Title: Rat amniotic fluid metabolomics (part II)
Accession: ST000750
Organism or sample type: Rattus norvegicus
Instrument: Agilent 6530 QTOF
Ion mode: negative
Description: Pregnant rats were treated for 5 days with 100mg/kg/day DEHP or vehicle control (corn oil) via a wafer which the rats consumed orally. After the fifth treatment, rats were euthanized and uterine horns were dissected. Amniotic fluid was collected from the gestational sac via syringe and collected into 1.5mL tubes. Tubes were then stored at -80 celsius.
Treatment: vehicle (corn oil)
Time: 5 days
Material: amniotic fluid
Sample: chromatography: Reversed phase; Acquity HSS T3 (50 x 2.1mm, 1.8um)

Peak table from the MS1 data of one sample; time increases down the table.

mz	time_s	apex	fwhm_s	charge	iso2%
201.880	1560	2.1e3	10	-	-
285.878	1561	1.4e3	33	-	-
197.807	1561	9.6e2	5	-	-
115.953	1562	1.2e3	16	-	-
203.888	1562	1.1e3	6	-	-
222.842	1562	9.7e2	8	-	-
232.910	1562	1.2e3	4	-	-
307.195	1562	8.2e2	66	-	-
219.838	1563	1.0e3	16	-	-
372.901	1564	1.4e3	114	-	-
227.796	1564	8.6e2	15	-	-
249.844	1564	2.1e3	70	-	-
940.620	1564	1.9e3	6	1	-
844.648	1564	1.5e3	4	1	67
854.677	1564	1.5e3	6	1	-
251.840	1564	8.8e2	11	-	-
728.560	1565	1.2e3	8	1	-
195.851	1565	8.1e2	7	-	-
246.888	1565	1.2e3	25	-	-
197.810	1566	9.6e2	11	-	-
270.850	1566	9.1e2	5	-	-
778.576	1566	1.2e3	7	1	-
271.838	1567	9.6e2	18	-	-
222.840	1567	9.6e2	4	-	-
225.799	1569	1.0e3	93	-	-
184.906	1569	9.9e2	7	-	-
207.924	1569	9.1e2	5	-	-
197.807	1570	1.1e3	9	-	-
298.861	1570	1.1e3	24	-	-
222.844	1571	1.1e3	4	-	-
189.914	1571	9.5e2	8	-	-
158.894	1572	1.1e3	18	-	-
231.870	1573	1.6e3	24	-	-
289.832	1573	1.3e3	35	-	-
158.892	1573	1.1e3	26	-	-
246.886	1573	9.8e2	6	-	-
137.894	1573	9.5e2	37	-	-
155.868	1574	1.1e3	7	-	-
246.890	1574	9.1e2	5	-	-
260.902	1575	1.4e3	9	-	-
222.841	1575	1.2e3	10	-	-
201.876	1575	2.1e3	5	-	-
202.866	1575	8.5e2	4	-	-
215.873	1576	9.3e2	8	-	-
218.959	1577	1.0e3	14	-	-
268.854	1577	1.1e3	15	-	-
260.900	1578	1.5e3	30	-	-
198.864	1578	9.0e2	33	-	-
174.878	1578	9.5e2	8	-	-
172.871	1578	9.4e2	22	-	-
340.203	1579	1.3e3	38	-	-
270.851	1579	9.7e2	10	-	-
352.917	1580	8.9e2	38	-	-
889.598	1580	8.2e2	9	-	-
899.650	1581	1.2e3	7	1	28
269.841	1581	1.1e3	6	-	-
917.609	1581	8.1e2	8	-	-
821.636	1581	1.5e3	5	1	47
291.787	1581	1.1e3	16	-	-
189.917	1581	1.0e3	22	-	-
508.874	1581	9.2e2	25	-	-
821.631	1582	1.2e3	4	1	57
184.907	1582	1.1e3	12	-	-
889.606	1582	8.1e2	3	-	-
132.872	1583	2.0e3	7	-	-
190.903	1583	1.2e3	30	-	-
293.783	1583	9.5e2	27	-	-
251.843	1584	9.0e2	12	-	-
219.835	1585	1.3e3	23	-	-
298.858	1586	9.1e2	5	-	-
352.919	1586	9.9e2	25	-	-
197.809	1587	1.6e3	14	-	-
246.889	1587	1.0e3	27	-	-
201.884	1587	2.7e3	27	-	-
207.923	1587	1.3e3	19	-	-
270.847	1587	1.1e3	10	-	-
848.651	1588	1.2e3	4	-	-
215.870	1588	8.4e2	6	-	-
162.933	1588	9.5e2	36	-	-
847.648	1589	2.4e3	8	1	52
169.836	1589	1.4e3	13	-	-
943.624	1589	1.3e3	9	1	-
987.635	1589	1.3e3	8	1	-
171.138	1589	1.0e3	46	-	-
915.635	1589	9.7e2	8	1	59
271.840	1589	8.8e2	10	-	-
270.852	1589	8.2e2	8	-	-
925.663	1589	2.4e3	8	1	24
173.958	1589	1.7e3	5	-	-
227.201	1589	1.2e3	62	-	-
195.849	1589	1.1e3	15	-	-
195.811	1590	1.4e3	18	-	-
245.895	1590	9.9e2	5	-	-
117.025	1590	8.7e2	93	-	-
190.903	1590	8.5e2	5	-	-
149.919	1590	1.7e3	32	-	-
138.894	1590	1.6e3	26	-	-
232.913	1590	1.3e3	33	-	-
159.947	1590	1.2e3	9	-	-
414.889	1590	9.3e2	17	-	-
203.971	1590	8.5e2	10	-	-
993.654	1590	8.3e2	9	1	-
776.551	1591	1.8e3	6	1	24
209.834	1591	1.4e3	93	-	-
173.930	1591	2.7e3	5	-	-
215.874	1591	1.1e3	16	-	-
184.902	1591	9.4e2	5	-	-
269.840	1592	1.1e3	24	-	-
298.863	1592	8.2e2	6	-	-
182.900	1592	8.2e2	25	-	-
233.860	1593	8.4e2	23	-	-
155.866	1594	1.6e3	106	-	-
145.031	1594	1.4e3	200	-	-
271.837	1594	1.1e3	11	-	-
251.844	1594	9.4e2	9	-	-
189.912	1594	9.2e2	5	-	-
346.901	1594	8.6e2	7	-	-
190.906	1595	9.6e2	7	-	-
291.792	1595	8.8e2	3	-	-
270.849	1595	9.0e2	12	-	-
198.866	1595	8.6e2	5	-	-
268.854	1596	1.1e3	12	-	-
298.858	1596	1.2e3	10	-	-
222.840	1596	9.8e2	7	-	-
293.782	1596	9.0e2	61	-	-
287.835	1597	1.7e3	39	-	-
300.901	1597	8.2e2	27	-	-
172.870	1598	1.0e3	41	-	-
202.866	1598	8.6e2	27	-	-
291.788	1598	1.0e3	12	-	-
203.969	1598	9.2e2	7	-	-
197.806	1598	9.0e2	5	-	-
328.890	1599	1.2e3	77	-	-
207.921	1600	9.3e2	19	-	-
888.572	1601	1.7e3	117	-	-
222.843	1601	1.1e3	9	-	-
346.898	1601	9.1e2	51	-	-
298.861	1602	1.2e3	6	-	-
203.887	1603	1.2e3	10	-	-
219.836	1603	1.4e3	31	-	-
184.908	1603	1.0e3	36	-	-
260.900	1604	1.5e3	52	-	-
289.831	1604	1.1e3	64	-	-
190.903	1604	9.7e2	6	-	-
270.851	1604	8.7e2	6	-	-
251.842	1607	9.5e2	11	-	-
465.304	1607	1.7e3	48	1	-
340.204	1607	1.4e3	30	-	-
202.862	1607	9.6e2	8	-	-
190.903	1608	1.0e3	2	-	-
983.994	1609	1.8e3	317	-	-
285.878	1609	1.5e3	74	-	-
228.877	1609	9.9e2	13	-	-
298.859	1611	1.3e3	18	-	-
138.896	1611	1.1e3	20	-	-
352.915	1611	8.3e2	6	-	-
300.898	1611	8.1e2	6	-	-
268.853	1612	1.1e3	11	-	-
369.239	1612	8.5e2	10	-	-
174.877	1612	8.4e2	6	-	-
291.791	1613	8.2e2	9	-	-
173.928	1614	2.4e3	26	-	-
137.894	1614	1.1e3	41	-	-
369.241	1614	9.1e2	10	-	-
245.893	1615	1.4e3	97	-	-
197.809	1615	1.1e3	36	-	-
215.870	1616	9.4e2	10	-	-
180.974	1616	8.5e2	22	-	-
189.913	1616	1.1e3	8	-	-
209.834	1617	1.3e3	46	-	-
248.966	1617	1.9e3	9	-	-
159.948	1617	1.0e3	5	-	-
222.840	1618	1.1e3	4	-	-
195.812	1618	9.8e2	5	-	-
174.875	1618	9.4e2	5	-	-
195.850	1618	9.1e2	5	-	-
190.900	1619	8.8e2	6	-	-
222.842	1620	1.4e3	7	-	-
845.681	1620	1.2e3	7	-	-
203.887	1621	1.3e3	6	-	-
859.687	1621	1.4e3	3	-	-
154.897	1622	8.9e2	26	-	-
251.843	1622	8.8e2	27	-	-
138.893	1622	1.3e3	13	-	-
190.903	1622	1.0e3	24	-	-
189.918	1622	9.8e2	8	-	-
173.957	1623	1.4e3	4	-	-
227.201	1623	9.5e2	11	-	-
201.880	1624	2.3e3	20	-	-
291.787	1624	9.8e2	11	-	-
233.862	1624	8.3e2	10	-	-
160.918	1625	8.3e2	4	-	-
202.863	1625	8.7e2	9	-	-
198.863	1626	8.8e2	42	-	-
508.872	1626	8.5e2	31	-	-
199.851	1626	2.5e3	168	-	-
207.922	1627	1.0e3	9	-	-
138.899	1627	8.9e2	4	-	-
268.855	1628	9.7e2	12	-	-
174.879	1628	9.3e2	6	-	-
278.904	1629	1.4e3	4	-	-
228.876	1629	8.3e2	4	-	-
846.672	1631	1.1e3	8	-	-
222.842	1631	1.0e3	7	-	-
184.912	1631	9.9e2	6	-	-
942.637	1632	1.6e3	8	1	47
298.862	1632	1.0e3	7	-	-
856.692	1633	1.3e3	7	1	37
298.859	1633	1.2e3	37	-	-
189.918	1633	8.9e2	4	-	-
195.811	1634	8.5e2	20	-	-
268.860	1634	9.3e2	4	-	-
249.843	1636	2.1e3	73	-	-
232.913	1636	1.4e3	33	-	-
173.927	1637	2.6e3	16	-	-
195.853	1637	8.7e2	3	-	-
138.894	1638	1.2e3	12	-	-
346.896	1638	8.2e2	16	-	-
174.878	1638	1.0e3	4	-	-
304.913	1639	1.9e3	38	-	-
752.550	1639	1.2e3	6	1	-
197.807	1639	9.2e2	10	-	-
190.903	1639	9.2e2	13	-	-
158.893	1640	1.2e3	91	-	-
219.838	1642	1.1e3	8	-	-
352.918	1642	9.2e2	17	-	-
287.836	1642	1.5e3	49	-	-
192.928	1642	1.1e3	26	-	-
184.909	1642	1.0e3	5	-	-
137.894	1642	1.0e3	25	-	-
294.884	1642	8.8e2	75	-	-
227.200	1643	1.0e3	32	-	-
207.925	1643	8.7e2	4	-	-
201.881	1644	2.4e3	12	-	-
197.809	1644	1.0e3	18	-	-
222.841	1645	1.1e3	4	-	-
189.915	1645	9.6e2	12	-	-
482.874	1645	9.5e2	75	-	-
222.844	1645	1.1e3	9	-	-
271.837	1645	1.0e3	57	-	-
268.858	1646	9.8e2	20	-	-
138.891	1646	9.2e2	3	-	-
225.797	1647	8.3e2	7	-	-
346.903	1647	8.5e2	3	-	-
291.786	1648	8.1e2	5	-	-
260.900	1649	1.7e3	53	-	-
184.905	1649	8.2e2	5	-	-
256.235	1650	8.3e2	13	-	-
184.856	1650	8.1e2	23	-	-
195.811	1651	1.1e3	15	-	-
778.568	1652	2.8e3	7	1	24
682.592	1652	1.2e3	7	1	-
219.834	1652	1.1e3	17	-	-
287.838	1653	1.6e3	12	-	-
692.620	1653	1.1e3	7	1	-
225.797	1654	1.0e3	4	-	-
228.879	1654	8.3e2	8	-	-
232.912	1655	1.4e3	6	-	-
289.833	1655	9.3e2	9	-	-
190.904	1655	8.6e2	8	-	-
215.874	1656	9.4e2	14	-	-
203.885	1657	1.8e3	65	-	-
115.954	1658	8.5e2	14	-	-
233.863	1658	8.2e2	15	-	-
414.888	1658	1.4e3	81	-	-
372.903	1659	1.2e3	4	-	-
198.865	1660	8.3e2	3	-	-
245.892	1662	1.2e3	42	-	-
225.798	1662	8.2e2	5	-	-
289.830	1662	9.7e2	5	-	-
138.893	1663	1.2e3	7	-	-
278.903	1664	9.0e2	4	-	-
256.235	1664	8.6e2	25	-	-
232.914	1665	1.4e3	28	-	-
285.875	1665	1.2e3	5	-	-
293.783	1665	8.5e2	30	-	-
291.788	1666	9.1e2	23	-	-
219.837	1666	9.9e2	19	-	-
927.680	1667	9.3e2	11	1	42
268.860	1667	8.9e2	7	-	-
346.899	1667	8.6e2	19	-	-
162.840	1667	2.0e3	27	-	-
861.693	1667	8.7e2	12	-	-
155.866	1668	1.3e3	55	-	-
352.918	1668	8.8e2	85	-	-
197.808	1668	1.4e3	24	-	-
849.668	1668	1.2e3	12	1	54
137.894	1668	1.1e3	19	-	-
207.922	1668	1.0e3	34	-	-
159.946	1668	9.4e2	30	-	-
198.864	1668	8.3e2	17	-	-
508.875	1668	8.3e2	28	-	-
268.857	1669	9.2e2	8	-	-
191.861	1669	2.6e3	214	-	-
201.885	1669	2.3e3	9	-	-
860.696	1670	2.2e3	12	-	-
195.814	1670	9.2e2	5	-	-
173.927	1670	2.9e3	48	-	-
195.852	1670	9.5e2	6	-	-
138.894	1671	1.1e3	6	-	-
233.860	1671	8.7e2	13	-	-
219.834	1671	9.8e2	8	-	-
182.899	1671	9.7e2	30	-	-
249.845	1672	1.5e3	3	-	-
298.863	1672	9.2e2	5	-	-
172.871	1672	9.1e2	50	-	-
225.798	1673	1.1e3	17	-	-
192.927	1673	9.5e2	24	-	-
207.921	1674	9.7e2	13	-	-
137.894	1675	9.6e2	21	-	-
298.858	1675	9.2e2	6	-	-
278.908	1675	8.1e2	9	-	-
246.892	1676	8.4e2	7	-	-
372.898	1676	1.2e3	16	-	-
227.201	1676	1.1e3	46	-	-
189.916	1677	1.0e3	4	-	-
222.841	1677	9.5e2	12	-	-
184.909	1678	9.9e2	15	-	-
201.883	1678	2.2e3	10	-	-
115.953	1678	1.0e3	33	-	-
162.933	1678	8.2e2	10	-	-
102.952	1679	2.4e3	5	-	-
226.977	1679	1.1e3	117	-	-
346.899	1680	9.6e2	8	-	-
189.913	1680	9.2e2	5	-	-
251.842	1681	8.2e2	8	-	-
219.837	1681	9.4e2	10	-	-
138.896	1682	1.2e3	16	-	-
300.901	1682	8.9e2	31	-	-
256.238	1684	8.7e2	4	-	-
154.897	1684	8.3e2	39	-	-
207.925	1686	8.3e2	2	-	-
285.877	1686	1.4e3	26	-	-
184.905	1687	8.8e2	8	-	-
162.932	1687	8.6e2	37	-	-
192.928	1688	9.5e2	18	-	-
271.835	1688	9.3e2	6	-	-
209.834	1689	1.5e3	68	-	-
215.873	1689	8.9e2	12	-	-
226.977	1689	8.6e2	29	-	-
967.004	1690	9.7e2	80	-	-
219.836	1691	1.1e3	9	-	-
164.839	1691	9.5e2	14	-	-
203.886	1692	1.5e3	6	-	-
271.838	1693	9.3e2	16	-	-
346.901	1693	9.6e2	25	-	-
165.897	1694	1.2e3	6	-	-
137.893	1694	8.1e2	9	-	-
508.874	1695	9.5e2	26	-	-
201.882	1695	2.5e3	32	-	-
300.899	1695	8.4e2	20	-	-
207.925	1696	9.9e2	8	-	-
222.844	1696	8.3e2	11	-	-
417.241	1697	1.8e3	37	-	-
138.895	1697	1.1e3	7	-	-
201.884	1697	2.3e3	3	-	-
189.916	1697	1.2e3	24	-	-
231.871	1698	1.6e3	18	-	-
482.875	1698	9.6e2	65	-	-
246.888	1699	1.1e3	22	-	-
155.866	1700	1.3e3	18	-	-
888.572	1700	1.1e3	78	-	-
174.881	1700	8.6e2	4	-	-
391.284	1700	8.1e2	9	-	-
287.836	1700	1.4e3	32	-	-
190.902	1700	1.1e3	12	-	-
260.903	1701	1.5e3	8	-	-
222.840	1701	9.3e2	13	-	-
219.834	1701	8.7e2	3	-	-
473.282	1701	8.6e2	31	1	-
207.922	1701	8.5e2	12	-	-
173.928	1703	2.4e3	34	-	-
184.909	1704	8.6e2	10	-	-
219.836	1705	1.2e3	6	-	-
282.883	1706	8.9e2	7	-	-
285.877	1707	1.3e3	67	-	-
102.953	1708	2.7e3	5	-	-
190.904	1708	1.1e3	8	-	-
227.201	1708	9.8e2	10	-	-
246.889	1708	9.4e2	7	-	-
182.900	1708	8.4e2	37	-	-
440.888	1709	1.2e3	30	-	-
232.913	1710	1.4e3	39	-	-
328.890	1710	9.7e2	106	-	-
245.893	1710	1.1e3	50	-	-
218.959	1713	1.3e3	137	-	-
180.972	1713	9.5e2	26	-	-
260.900	1713	1.4e3	15	-	-
287.835	1714	1.3e3	8	-	-
289.831	1714	1.0e3	35	-	-
174.875	1715	8.6e2	15	-	-
248.962	1715	1.7e3	5	-	-
184.908	1716	9.4e2	11	-	-
300.901	1717	8.2e2	15	-	-
260.898	1717	1.1e3	3	-	-
271.835	1717	1.0e3	8	-	-
249.842	1718	1.3e3	5	-	-
222.840	1718	8.8e2	5	-	-
246.888	1719	9.4e2	16	-	-
189.915	1719	9.9e2	11	-	-
